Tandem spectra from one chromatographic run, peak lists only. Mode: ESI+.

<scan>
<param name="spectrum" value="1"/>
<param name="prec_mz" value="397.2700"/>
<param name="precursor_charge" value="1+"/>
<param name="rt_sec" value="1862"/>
<mz>95.0857 97.1012 109.1012 111.1169 123.1168 124.1203 323.2255 341.2357 354.3727 355.3764 368.3875</mz>
<int>3 4 5 2 4 2 4 4 100 26 5</int>
</scan>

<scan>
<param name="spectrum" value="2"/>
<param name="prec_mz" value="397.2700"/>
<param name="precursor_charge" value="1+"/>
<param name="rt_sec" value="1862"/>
<mz>123.1485 137.1620 151.1223 166.1477 193.2091 194.2097 309.1142 323.2213 337.3412 339.3270 341.2592 354.3479 355.3568 361.3566 368.3519 369.4368 378.3137 379.3867</mz>
<int>11 13 19 11 11 11 11 45 17 10 15 33 22 15 19 17 56 100</int>
</scan>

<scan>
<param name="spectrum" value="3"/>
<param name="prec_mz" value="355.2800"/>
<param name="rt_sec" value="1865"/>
<mz>95.0857 97.1015 109.1013 137.1325 149.0594 177.0902 229.1232 233.1532 266.9981 285.0093 299.1639 312.3255 313.3286 324.3253 336.3282 337.3286</mz>
<int>5 4 6 3 10 8 3 58 5 47 100 5 3 4 4 5</int>
</scan>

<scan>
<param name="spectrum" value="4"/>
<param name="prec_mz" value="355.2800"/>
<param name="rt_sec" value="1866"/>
<mz>112.9979 130.9735 229.2192 233.1748 243.1199 267.0669 271.2335 281.2132 295.2285 297.3304 299.1990 309.2849 310.3340 313.3639 319.3275 336.3653 337.3255 338.2521</mz>
<int>6 27 5 20 100 15 3 10 11 5 67 8 21 5 4 9 48 10</int>
</scan>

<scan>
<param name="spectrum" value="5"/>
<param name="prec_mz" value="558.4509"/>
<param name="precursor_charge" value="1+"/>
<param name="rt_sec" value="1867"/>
<mz>473.4711 482.2358 495.3798 496.3171 497.3971 498.4111 499.4583 500.5373 512.4919 513.4645 514.4797 515.5139 522.2326 523.3370 526.5815 540.3857 541.4190 549.8391</mz>
<int>5 12 7 4 9 8 8 10 11 7 4 7 14 45 10 65 100 11</int>
</scan>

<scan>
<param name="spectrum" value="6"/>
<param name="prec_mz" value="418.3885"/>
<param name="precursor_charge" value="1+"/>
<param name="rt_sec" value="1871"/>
<mz>99.0885 113.0896 123.0819 125.0627 127.1075 131.0695 132.1409 191.1316 195.2042 287.3309 358.4036 360.3929 362.4045 372.3950 383.3728 390.4741 400.4341 401.2790</mz>
<int>5 34 4 5 6 100 5 5 4 6 5 6 7 7 5 5 51 34</int>
</scan>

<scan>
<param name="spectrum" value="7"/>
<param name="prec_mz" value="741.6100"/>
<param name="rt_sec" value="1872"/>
<mz>283.3228 401.2925 457.3996 459.3069 629.5850 643.7252 667.6179 681.6078 682.6438 683.7073 696.7437 697.6428 703.6345 705.8093 706.7250 709.5522 723.6362 724.7211</mz>
<int>8 10 33 29 11 23 11 100 29 41 11 8 29 14 43 12 92 25</int>
</scan>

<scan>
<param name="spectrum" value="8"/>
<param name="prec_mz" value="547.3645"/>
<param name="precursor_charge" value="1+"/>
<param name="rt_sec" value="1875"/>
<mz>95.0861 97.1012 109.1010 123.1164 133.0856 135.1165 137.0954 137.1319 149.0585 165.0928 197.0766 232.1453 233.1509 255.1195 262.7616 487.4130 488.2828 529.4662</mz>
<int>71 50 100 80 51 50 48 51 39 43 38 40 52 57 38 61 87 50</int>
</scan>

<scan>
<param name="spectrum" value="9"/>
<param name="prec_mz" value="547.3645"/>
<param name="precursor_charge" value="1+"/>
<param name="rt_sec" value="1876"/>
<mz>397.3347 399.2656 415.0952 417.2251 428.4568 435.4182 459.3222 473.3305 487.3969 488.5406 489.3094 503.5041 511.5139 515.4891 528.7368 529.5015 530.4200 538.4711</mz>
<int>7 5 4 4 4 4 11 8 17 7 17 7 14 17 19 100 41 6</int>
</scan>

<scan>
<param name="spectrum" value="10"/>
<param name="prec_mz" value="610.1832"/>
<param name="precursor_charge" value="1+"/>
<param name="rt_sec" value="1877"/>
<mz>149.0448 167.0554 221.0840 225.0427 239.0946 266.9986 281.0510 285.0095 299.0616 324.2296 342.2396 344.9762 355.0697 400.9845 415.0363 418.9951 489.0532</mz>
<int>21 6 29 3 20 5 15 39 27 3 2 7 100 13 10 9 2</int>
</scan>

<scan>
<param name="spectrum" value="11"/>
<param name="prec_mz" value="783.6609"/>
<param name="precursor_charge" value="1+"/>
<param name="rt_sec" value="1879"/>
<mz>124.9991 146.9816 178.9705 184.0730 185.0768 207.9979 443.7249 578.5201 600.5028</mz>
<int>6 37 2 100 11 3 2 7 7</int>
</scan>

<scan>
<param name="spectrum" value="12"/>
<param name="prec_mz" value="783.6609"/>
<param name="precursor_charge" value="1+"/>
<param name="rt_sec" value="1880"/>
<mz>184.0226 499.3816 577.6608 600.6384 686.6830 691.4756 707.7109 717.5210 723.5765 724.5802 725.6210 735.4791 739.6859 747.3474 748.7180 765.7341 766.6365 783.6641</mz>
<int>15 10 5 19 9 4 5 4 23 100 20 7 5 11 6 31 15 43</int>
</scan>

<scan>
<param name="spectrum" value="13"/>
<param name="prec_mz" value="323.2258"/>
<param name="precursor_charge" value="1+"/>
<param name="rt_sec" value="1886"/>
<mz>95.0857 97.1013 109.1011 111.1169 113.0596 123.1168 137.1321 151.1480 165.1637 305.2836 323.2255</mz>
<int>2 1 2 1 1 2 1 1 1 1 100</int>
</scan>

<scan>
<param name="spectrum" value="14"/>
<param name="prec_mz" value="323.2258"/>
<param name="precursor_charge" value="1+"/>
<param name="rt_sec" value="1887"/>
<mz>95.1115 109.1341 123.1301 169.2085 197.1982 211.2366 221.2588 223.2843 235.2787 239.2086 263.2505 265.2836 277.2958 281.3172 287.3426 304.2785 305.3188 306.3059</mz>
<int>5 4 8 5 4 5 5 5 4 6 7 4 14 6 7 5 100 13</int>
</scan>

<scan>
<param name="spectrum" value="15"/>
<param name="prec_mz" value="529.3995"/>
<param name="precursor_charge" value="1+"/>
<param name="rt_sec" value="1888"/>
<mz>267.1006 349.6728 381.2584 398.4835 401.4633 403.4107 417.3923 441.3635 455.3516 469.3355 471.3170 473.3369 493.5064 494.4294 497.4941 511.3265 512.2134 520.9121</mz>
<int>3 2 3 4 3 2 4 2 3 5 7 100 3 4 3 55 8 3</int>
</scan>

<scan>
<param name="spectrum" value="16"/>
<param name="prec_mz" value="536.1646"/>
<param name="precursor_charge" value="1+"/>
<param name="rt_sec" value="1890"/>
<mz>147.0656 149.0447 167.0553 221.0839 223.0633 225.0428 239.0945 281.0509 299.0615 326.9653 341.0177 344.9759 355.0689 359.0281 415.0361 503.1063</mz>
<int>2 49 16 11 10 4 7 55 100 4 7 20 2 15 46 3</int>
</scan>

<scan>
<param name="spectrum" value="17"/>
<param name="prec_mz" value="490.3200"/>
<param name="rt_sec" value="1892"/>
<mz>377.2764 378.2820 433.4047 434.3398 435.3142 471.6664 472.5115 473.4503</mz>
<int>3 7 23 100 2 2 7 35</int>
</scan>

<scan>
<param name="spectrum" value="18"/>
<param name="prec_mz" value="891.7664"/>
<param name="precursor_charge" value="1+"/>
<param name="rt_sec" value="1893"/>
<mz>491.3695 573.4255 607.5034 608.4452 706.7140 708.7825 804.6990 805.6964 827.5247 831.6365 832.8070 833.7278 844.6003 847.8226 855.7198 859.5116 873.6600 874.7039</mz>
<int>6 4 100 7 7 5 23 8 9 14 8 10 7 8 5 5 48 12</int>
</scan>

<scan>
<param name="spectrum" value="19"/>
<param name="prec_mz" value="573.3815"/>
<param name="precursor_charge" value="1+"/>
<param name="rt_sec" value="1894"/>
<mz>271.3238 367.2013 441.3719 461.4265 485.4650 497.3948 499.3734 512.5105 513.4241 515.4902 517.4877 537.4739 538.4434 541.6695 554.5594 555.4818 556.3865 563.9109</mz>
<int>7 8 8 8 11 10 7 7 13 25 9 7 8 7 36 100 26 9</int>
</scan>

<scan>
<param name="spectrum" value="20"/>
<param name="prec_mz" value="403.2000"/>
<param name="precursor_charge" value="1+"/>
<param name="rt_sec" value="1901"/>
<mz>283.3048 291.1417 329.2397 347.1917 348.0668 366.3597 384.4270 385.3495 386.3670</mz>
<int>2 3 4 100 3 4 13 16 2</int>
</scan>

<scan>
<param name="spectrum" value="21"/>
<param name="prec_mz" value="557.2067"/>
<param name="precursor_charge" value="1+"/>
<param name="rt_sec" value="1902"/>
<mz>183.1844 340.0392 371.3174 497.5074 499.4112 500.5005 501.3440 525.7169 538.4640 539.6697 540.3038 540.9241</mz>
<int>14 16 3 5 5 2 2 2 16 68 100 3</int>
</scan>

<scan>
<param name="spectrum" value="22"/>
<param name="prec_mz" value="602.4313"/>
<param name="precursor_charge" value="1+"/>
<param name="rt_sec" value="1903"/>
<mz>270.3072 414.3163 459.3579 482.3785 489.4904 508.5360 514.5869 515.4030 528.5169 542.5232 543.4631 544.4281 545.5090 546.4406 567.4951 583.6951 584.4663 585.4417</mz>
<int>19 6 9 7 12 8 7 100 7 20 11 15 8 11 13 14 81 70</int>
</scan>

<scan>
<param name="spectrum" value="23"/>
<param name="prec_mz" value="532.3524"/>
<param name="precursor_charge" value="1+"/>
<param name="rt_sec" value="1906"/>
<mz>338.3977 420.4035 458.3715 471.5643 472.4789 473.4808 474.3828 475.3076 476.4032 486.5555 488.3132 496.5103 497.4236 500.5530 513.6044 514.4809 515.4201 516.3441</mz>
<int>9 7 7 6 28 12 29 14 72 8 7 11 20 6 11 100 68 9</int>
</scan>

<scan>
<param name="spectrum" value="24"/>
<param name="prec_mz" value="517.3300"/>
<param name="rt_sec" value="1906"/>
<mz>227.2001 292.0812 347.1407 348.1436 349.1461 403.2031 404.2064 405.2091 443.2607 460.2691 461.2722 517.3365</mz>
<int>9 2 6 19 20 9 59 100 2 9 35 5</int>
</scan>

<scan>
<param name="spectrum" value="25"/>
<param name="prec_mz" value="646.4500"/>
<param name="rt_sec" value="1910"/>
<mz>132.1087 362.3318 533.6824 534.5755 540.9533 562.2662 570.5839 584.4131 586.4745 588.4655 590.4452 602.4872 603.6597 610.4962 611.4800 628.4476 629.5616 637.7918</mz>
<int>10 9 16 11 9 10 9 10 20 29 8 17 11 16 14 100 94 15</int>
</scan>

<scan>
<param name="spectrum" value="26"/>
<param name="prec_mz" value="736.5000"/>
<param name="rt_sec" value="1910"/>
<mz>95.0489 95.0854 109.1012 123.9406 133.0857 155.0701 177.1117 183.1726 184.0729 185.0770 199.1691 227.2001 243.1206 255.2313 270.3151 283.2628 329.2440 375.1990</mz>
<int>4 4 5 7 31 4 7 4 31 6 7 97 4 100 8 6 7 4</int>
</scan>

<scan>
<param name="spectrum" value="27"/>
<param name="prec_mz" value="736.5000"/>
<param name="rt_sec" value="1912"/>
<mz>227.1714 255.2098 270.2556 283.3146 451.3564 551.6180 586.6863 624.8077 651.4320 676.6331 678.6257 684.0907 706.1656 718.5172 719.5417 720.2885 728.1008 729.1007</mz>
<int>50 64 3 5 5 8 4 3 12 8 11 6 10 30 56 5 100 3</int>
</scan>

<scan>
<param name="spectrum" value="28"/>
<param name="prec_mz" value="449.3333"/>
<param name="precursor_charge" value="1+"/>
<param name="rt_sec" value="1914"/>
<mz>123.0547 305.2689 347.3936 349.3584 361.3679 375.2240 376.2838 389.3997 391.3027 392.4770 393.3556 403.4385 413.4461 417.3858 421.4806 430.7333 431.4445 432.4693</mz>
<int>4 3 3 4 3 8 6 18 22 3 6 5 12 7 4 9 100 8</int>
</scan>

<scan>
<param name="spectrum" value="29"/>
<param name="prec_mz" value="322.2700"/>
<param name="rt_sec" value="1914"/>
<mz>168.1744 223.2173 266.0658</mz>
<int>100 91 66</int>
</scan>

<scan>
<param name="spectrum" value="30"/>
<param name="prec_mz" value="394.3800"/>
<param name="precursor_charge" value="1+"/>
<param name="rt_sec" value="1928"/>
<mz>123.1012 149.0374 151.0056 169.0970 264.2428 281.1997 282.2288 333.7558 334.3901 335.3259 336.3316 337.2742 338.3024 348.4248 358.4125 362.3640 376.3061 377.2974</mz>
<int>6 9 10 5 5 10 17 5 9 12 59 6 8 6 12 13 100 53</int>
</scan>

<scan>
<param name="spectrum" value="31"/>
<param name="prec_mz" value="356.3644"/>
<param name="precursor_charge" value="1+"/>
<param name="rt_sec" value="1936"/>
<mz>267.1915 268.0561 269.1708 282.3494 283.2244 295.3163 296.3198 297.2630 300.3228 301.1956 311.3136 321.3427 326.3204 338.3793 339.3067 340.2600</mz>
<int>2 6 3 11 2 29 6 10 5 2 21 6 5 100 35 4</int>
</scan>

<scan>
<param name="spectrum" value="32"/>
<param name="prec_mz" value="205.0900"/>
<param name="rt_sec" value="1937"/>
<mz>95.0152 107.0218 109.1408 111.0972 119.1297 135.1400 142.1743 144.1553 147.0417 149.1705 159.1197 187.2178 190.1575</mz>
<int>4 6 8 7 4 47 6 12 20 100 15 33 9</int>
</scan>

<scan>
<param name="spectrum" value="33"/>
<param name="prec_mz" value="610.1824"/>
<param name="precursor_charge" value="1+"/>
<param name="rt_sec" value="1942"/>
<mz>149.0447 167.0553 221.0839 225.0426 239.0945 266.9983 281.0509 285.0094 299.0615 344.9758 355.0695 400.9844 415.0360 418.9951 489.0548</mz>
<int>16 5 24 3 17 4 13 27 21 4 100 10 10 7 2</int>
</scan>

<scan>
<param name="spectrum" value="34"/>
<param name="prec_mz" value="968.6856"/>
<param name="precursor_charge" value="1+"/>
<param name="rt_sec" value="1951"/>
<mz>227.1718 271.1955 359.2882 487.4179 531.4049 594.2628 950.9005 951.7919</mz>
<int>100 2 4 3 3 12 3 17</int>
</scan>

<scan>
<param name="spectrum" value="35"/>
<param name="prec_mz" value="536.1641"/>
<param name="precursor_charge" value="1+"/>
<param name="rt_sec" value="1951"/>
<mz>104.1070 147.0654 149.0447 167.0553 184.0732 221.0839 223.0631 225.0426 239.0943 240.0992 281.0509 299.0615 326.9649 341.0175 344.9758 355.0686 359.0281 415.0360</mz>
<int>8 3 54 17 4 11 9 4 6 3 55 100 5 7 25 3 15 39</int>
</scan>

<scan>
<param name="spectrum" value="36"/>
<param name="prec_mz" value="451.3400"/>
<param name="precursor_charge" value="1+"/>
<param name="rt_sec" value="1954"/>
<mz>123.0931 183.2092 193.1989 287.2164 307.3294 390.7909 391.4347 392.4667 393.4158 395.4532 405.4980 409.4414 410.3094 415.4874 433.4355 434.4815</mz>
<int>2 2 2 3 2 4 13 11 6 4 7 3 3 8 100 9</int>
</scan>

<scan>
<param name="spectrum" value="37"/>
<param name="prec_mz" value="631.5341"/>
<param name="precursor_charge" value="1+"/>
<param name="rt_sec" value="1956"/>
<mz>364.3512 476.4944 477.5133 502.5766 518.5345 519.5255 520.4954 613.5480</mz>
<int>5 18 3 3 11 100 2 3</int>
</scan>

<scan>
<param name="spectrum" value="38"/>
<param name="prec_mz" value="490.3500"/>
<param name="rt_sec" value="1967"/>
<mz>151.1612 273.1391 329.2991 434.4606 455.2751 472.4686 473.4282</mz>
<int>4 26 6 8 15 22 100</int>
</scan>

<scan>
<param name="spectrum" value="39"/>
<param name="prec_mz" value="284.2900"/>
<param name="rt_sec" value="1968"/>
<mz>167.8326 187.1330 200.1174 214.0952 224.1801 225.1569 226.1660 228.2400 238.1898 239.2931 240.2753 242.1745 248.2921 249.1579 252.0924 266.2146 267.2292 268.0210</mz>
<int>8 5 7 5 52 4 9 14 8 5 11 14 25 5 4 100 65 16</int>
</scan>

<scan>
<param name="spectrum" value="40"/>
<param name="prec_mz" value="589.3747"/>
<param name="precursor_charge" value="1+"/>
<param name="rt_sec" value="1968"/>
<mz>95.0590 95.0856 100.9869 106.8909 114.9604 123.9157 131.0527 136.0823 242.1724 292.2032 339.9478 435.3779 530.4303 531.4335 589.3736</mz>
<int>3 5 4 4 4 4 4 4 4 12 4 8 100 22 9</int>
</scan>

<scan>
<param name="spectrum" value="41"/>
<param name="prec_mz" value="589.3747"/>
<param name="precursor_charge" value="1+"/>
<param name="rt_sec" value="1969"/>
<mz>459.4657 477.4995 495.3330 504.5824 513.4067 515.4897 527.5029 529.5739 530.5365 531.5823 533.5226 543.6786 545.5947 553.7114 557.5441 571.5202 572.4996 580.5981</mz>
<int>7 8 10 6 9 10 11 31 94 33 6 6 10 7 10 100 9 7</int>
</scan>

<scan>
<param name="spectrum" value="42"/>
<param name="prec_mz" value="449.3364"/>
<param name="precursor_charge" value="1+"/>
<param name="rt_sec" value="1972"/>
<mz>123.1233 125.1312 151.1525 165.1279 285.2601 317.2784 347.4192 375.4331 389.4550 391.4557 393.2754 403.4667 413.4114 417.3712 421.4179 431.4285 432.4872 433.3164</mz>
<int>6 3 4 7 4 3 6 4 27 7 5 11 10 6 4 100 6 8</int>
</scan>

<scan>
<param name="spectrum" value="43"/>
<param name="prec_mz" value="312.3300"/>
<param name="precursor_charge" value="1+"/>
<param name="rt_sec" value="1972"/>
<mz>311.3155 312.1526 312.2056 312.2204 312.2537 312.3261 312.3609</mz>
<int>15 1 1 1 1 100 20</int>
</scan>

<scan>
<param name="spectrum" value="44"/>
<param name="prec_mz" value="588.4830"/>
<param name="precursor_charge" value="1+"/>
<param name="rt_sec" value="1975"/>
<mz>121.0352 257.2079 263.0941 289.3595 330.3395 345.7288 425.7266 529.3234 530.4299</mz>
<int>8 7 8 7 7 7 6 19 100</int>
</scan>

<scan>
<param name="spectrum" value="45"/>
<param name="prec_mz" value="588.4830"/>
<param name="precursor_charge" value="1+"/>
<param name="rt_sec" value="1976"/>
<mz>449.4674 458.3315 475.5610 483.5652 501.4277 503.5834 516.4850 528.6010 529.4384 530.6161 531.2745 542.7542 543.6598 552.5873 553.4741 556.4452 570.4088 571.5299</mz>
<int>9 10 9 14 16 14 9 14 19 78 9 8 11 23 17 10 100 34</int>
</scan>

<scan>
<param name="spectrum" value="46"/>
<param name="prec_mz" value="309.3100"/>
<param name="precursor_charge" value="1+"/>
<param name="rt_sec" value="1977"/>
<mz>81.1096 109.0911 111.1357 113.1335 123.0902 125.1693 151.1229 165.1320 179.1786 189.1216 207.1481 221.2273 225.2563 253.2025 263.3185 267.2659 273.2481 291.2780</mz>
<int>7 15 11 3 13 4 11 18 5 3 3 9 7 6 5 5 12 100</int>
</scan>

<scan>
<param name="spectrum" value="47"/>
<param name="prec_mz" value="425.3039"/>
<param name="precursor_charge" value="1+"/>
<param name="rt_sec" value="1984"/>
<mz>219.1512 233.2284 267.1798 285.2822 313.2073 323.3964 341.3331 365.3699 367.3484 368.3501 369.3074 379.4452 381.4299 389.3419 397.4573 406.4091 407.4860 408.5028</mz>
<int>10 4 5 4 7 7 18 8 5 4 100 5 5 4 9 10 42 8</int>
</scan>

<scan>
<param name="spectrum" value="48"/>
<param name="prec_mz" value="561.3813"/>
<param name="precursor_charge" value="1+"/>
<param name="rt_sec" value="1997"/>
<mz>429.3157 445.4730 448.4386 449.4386 459.2631 473.3479 487.3599 501.5349 502.4984 503.4951 505.4261 515.6010 516.5729 525.5828 529.6627 542.6035 543.5478 544.4591</mz>
<int>9 6 6 9 6 6 10 36 14 39 6 8 12 14 10 18 100 34</int>
</scan>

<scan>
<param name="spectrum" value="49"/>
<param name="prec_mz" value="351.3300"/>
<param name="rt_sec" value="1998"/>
<mz>123.0658 137.0779 183.1156 193.1114 207.1471 211.1443 221.1674 225.1441 239.1542 249.1918 253.2014 267.2251 281.2204 295.2491 305.2973 315.3004 321.3170 333.3416</mz>
<int>6 6 8 5 12 6 7 6 6 9 8 13 8 6 15 11 6 100</int>
</scan>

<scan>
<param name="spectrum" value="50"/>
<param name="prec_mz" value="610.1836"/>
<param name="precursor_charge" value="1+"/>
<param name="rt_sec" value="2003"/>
<mz>149.0448 167.0554 221.0840 225.0427 239.0945 266.9984 281.0510 285.0094 299.0616 344.9760 355.0696 400.9843 415.0362 418.9951 489.0553</mz>
<int>15 5 25 3 16 3 12 28 21 5 100 11 10 8 2</int>
</scan>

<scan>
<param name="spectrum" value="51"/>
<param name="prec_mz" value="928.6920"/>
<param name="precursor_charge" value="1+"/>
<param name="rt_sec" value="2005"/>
<mz>227.1539 271.2008 359.2821 910.6787 911.7939</mz>
<int>100 4 7 3 10</int>
</scan>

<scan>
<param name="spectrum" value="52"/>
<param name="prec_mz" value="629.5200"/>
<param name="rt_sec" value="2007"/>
<mz>363.3138 364.2900 389.3897 431.3922 461.3906 475.4568 476.4601 487.5455 501.5577 517.4756 518.4726 519.3607 543.4930 557.6085 558.6448 611.6072 615.6313</mz>
<int>4 5 2 18 4 23 24 6 3 86 100 2 15 3 3 5 5</int>
</scan>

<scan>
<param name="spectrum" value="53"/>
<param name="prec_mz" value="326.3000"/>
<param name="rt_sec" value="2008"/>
<mz>97.1174 137.1754 153.1682 249.3009 267.2742 268.2510 281.3467 284.3352 290.3080 308.3265 309.2947</mz>
<int>2 3 2 7 100 6 2 11 4 14 3</int>
</scan>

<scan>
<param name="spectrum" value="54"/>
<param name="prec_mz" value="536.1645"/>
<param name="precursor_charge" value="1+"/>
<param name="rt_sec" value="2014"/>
<mz>104.1070 147.0655 149.0447 167.0552 221.0839 223.0632 225.0427 239.0947 281.0509 299.0615 326.9653 341.0175 344.9758 355.0697 359.0284 415.0360</mz>
<int>4 3 54 17 11 10 4 6 59 100 6 7 26 3 16 38</int>
</scan>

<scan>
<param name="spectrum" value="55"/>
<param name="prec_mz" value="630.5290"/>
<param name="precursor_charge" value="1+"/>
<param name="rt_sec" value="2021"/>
<mz>363.3462 364.3552 475.5335 476.5169 477.5055 518.5543 519.5021 559.6120 616.6086</mz>
<int>3 2 7 18 11 63 100 2 3</int>
</scan>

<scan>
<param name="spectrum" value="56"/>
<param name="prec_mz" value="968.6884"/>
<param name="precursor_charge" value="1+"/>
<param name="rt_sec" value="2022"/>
<mz>111.0440 171.1377 199.1688 227.2002 255.2317 283.2630</mz>
<int>3 19 4 100 4 20</int>
</scan>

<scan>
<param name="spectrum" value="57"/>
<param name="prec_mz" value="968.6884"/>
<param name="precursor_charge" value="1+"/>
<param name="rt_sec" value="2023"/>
<mz>227.1925 228.0547 283.2714 725.6582 786.5369 805.5455 843.7999 899.8274 933.7693 950.6505 951.7621</mz>
<int>100 5 42 2 2 3 6 12 6 3 20</int>
</scan>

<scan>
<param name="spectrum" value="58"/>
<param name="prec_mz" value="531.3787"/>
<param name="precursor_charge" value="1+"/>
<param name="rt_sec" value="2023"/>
<mz>109.1012 123.1169 149.1325 227.0828 264.9138 269.0944 292.2024 321.1255 325.1580 363.1398 377.1873 419.1971 433.2492 475.2594 489.3127 513.4214</mz>
<int>5 4 2 6 3 5 4 6 5 9 100 57 45 22 5 2</int>
</scan>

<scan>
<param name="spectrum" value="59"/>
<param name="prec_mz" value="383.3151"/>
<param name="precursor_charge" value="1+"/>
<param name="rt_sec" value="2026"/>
<mz>81.0693 95.1010 97.0866 109.0683 111.0621 123.0585 137.1034 151.1787 249.2268 267.2454 309.2621 323.2905 327.2495 347.3663 355.4100 364.3710 365.3255 366.4099</mz>
<int>6 11 13 12 13 10 11 7 18 100 6 23 7 6 17 11 61 7</int>
</scan>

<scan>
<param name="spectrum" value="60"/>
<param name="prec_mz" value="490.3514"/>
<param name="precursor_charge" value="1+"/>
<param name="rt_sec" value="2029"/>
<mz>151.1415 329.2480 378.4553 431.4716 432.4785 455.3358 471.7183 472.7769 473.4344</mz>
<int>8 17 5 4 2 20 5 31 100</int>
</scan>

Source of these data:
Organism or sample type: Homo sapiens
Mass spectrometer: LTQ Orbitrap Velos
Study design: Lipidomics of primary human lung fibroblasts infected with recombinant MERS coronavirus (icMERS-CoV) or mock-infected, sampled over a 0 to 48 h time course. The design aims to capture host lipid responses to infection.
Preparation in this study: MPLEx chloroform/methanol extraction of cells, lipid (organic) phase dried; LC-MS/MS lipidomics in positive mode on a C18 HSS T3 column, LTQ Orbitrap Velos.
This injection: time: 12 h; material: primary lung fibroblasts; treatment: icMERS-CoV infection; method: lipidomics LC-MS/MS, HSST3 column, positive mode
Title: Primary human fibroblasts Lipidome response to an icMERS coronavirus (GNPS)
